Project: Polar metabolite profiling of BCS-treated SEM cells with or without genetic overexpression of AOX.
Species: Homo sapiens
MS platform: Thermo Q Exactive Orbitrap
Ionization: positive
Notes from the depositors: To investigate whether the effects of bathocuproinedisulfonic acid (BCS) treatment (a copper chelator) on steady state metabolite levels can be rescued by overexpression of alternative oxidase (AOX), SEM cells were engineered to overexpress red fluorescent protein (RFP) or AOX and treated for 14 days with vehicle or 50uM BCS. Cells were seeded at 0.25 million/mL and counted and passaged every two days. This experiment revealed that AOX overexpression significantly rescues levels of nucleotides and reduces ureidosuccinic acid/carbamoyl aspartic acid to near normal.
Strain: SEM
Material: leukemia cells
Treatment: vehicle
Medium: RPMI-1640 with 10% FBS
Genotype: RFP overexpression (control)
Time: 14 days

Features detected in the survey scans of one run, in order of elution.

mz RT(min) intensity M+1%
310.038 9.09 1.8e5 -
374.128 9.09 1.7e5 -
294.081 9.09 1.4e5 -
112.023 9.09 1.3e5 -
158.044 9.09 1.2e5 -
201.025 9.09 1.1e5 -
98.984 9.09 1.1e5 -
192.108 9.09 1.1e5 -
306.080 9.09 1.0e5 -
384.075 9.09 9.1e4 -
320.059 9.09 9.0e4 -
319.075 9.09 8.2e4 -
97.028 9.11 3.4e5 -
375.051 9.11 2.8e5 -
266.086 9.11 1.8e5 -
171.054 9.11 1.7e5 -
182.057 9.11 1.4e5 -
367.148 9.11 1.3e5 -
154.049 9.11 1.2e5 -
260.075 9.11 1.1e5 -
252.049 9.11 7.8e4 -
146.092 9.14 5.2e5 -
293.097 9.14 3.9e5 -
130.009 9.14 2.5e5 -
485.074 9.14 2.1e5 -
258.519 9.14 2.0e5 -
588.083 9.14 1.9e5 -
248.034 9.14 1.7e5 -
476.068 9.14 1.6e5 -
391.046 9.14 1.6e5 -
566.057 9.14 1.3e5 -
237.169 9.14 1.3e5 -
508.038 9.14 9.7e4 -
203.035 9.14 9.5e4 -
175.005 9.14 9.1e4 -
190.050 9.14 8.4e4 -
130.043 9.16 5.3e5 -
130.041 9.16 3.8e5 -
147.122 9.16 2.8e5 -
75.031 9.16 1.5e5 -
374.039 9.16 1.5e5 -
364.097 9.16 1.5e5 -
415.062 9.16 1.3e5 -
552.099 9.16 1.3e5 -
191.127 9.16 1.2e5 -
570.072 9.16 1.1e5 -
149.117 9.16 1.1e5 -
122.084 9.16 9.1e4 -
414.004 9.19 6.1e5 30
209.076 9.19 5.5e5 -
116.070 9.19 4.1e5 -
395.025 9.19 3.4e5 -
433.329 9.19 2.6e5 -
324.090 9.19 2.4e5 -
380.087 9.19 2.3e5 -
276.039 9.19 2.1e5 -
412.087 9.19 1.9e5 -
395.079 9.19 1.5e5 -
468.045 9.19 1.3e5 -
568.053 9.19 1.1e5 -
258.071 9.19 1.0e5 -
200.037 9.19 9.2e4 -
436.020 9.19 9.1e4 -
431.065 9.19 8.3e4 -
158.153 9.21 3.9e5 -
85.052 9.21 3.6e5 -
363.060 9.21 3.2e5 -
220.081 9.21 3.1e5 -
431.560 9.21 2.9e5 -
272.042 9.21 2.4e5 -
83.060 9.21 2.3e5 -
112.039 9.21 2.1e5 -
80.049 9.21 1.7e5 -
507.124 9.21 1.3e5 -
217.081 9.21 1.2e5 -
155.070 9.21 1.2e5 -
118.122 9.21 9.6e4 -
391.016 9.24 4.1e5 -
364.054 9.24 2.7e5 -
178.122 9.24 1.7e5 -
523.570 9.24 1.4e5 -
73.788 9.24 1.3e5 -
152.016 9.24 1.1e5 -
268.102 9.24 1.1e5 -
173.092 9.24 1.0e5 -
196.012 9.24 9.6e4 -
372.042 9.26 6.3e5 29
73.789 9.26 4.0e5 -
216.062 9.26 2.7e5 -
190.118 9.26 1.9e5 -
377.027 9.26 1.7e5 -
445.976 9.26 9.9e4 -
327.076 9.26 9.1e4 -
73.901 9.26 9.0e4 -
73.028 9.26 7.9e4 -
847.125 9.29 1.9e5 -
259.092 9.29 1.6e5 -
323.013 9.29 1.6e5 -
542.068 9.29 1.6e5 -
200.068 9.29 1.4e5 -
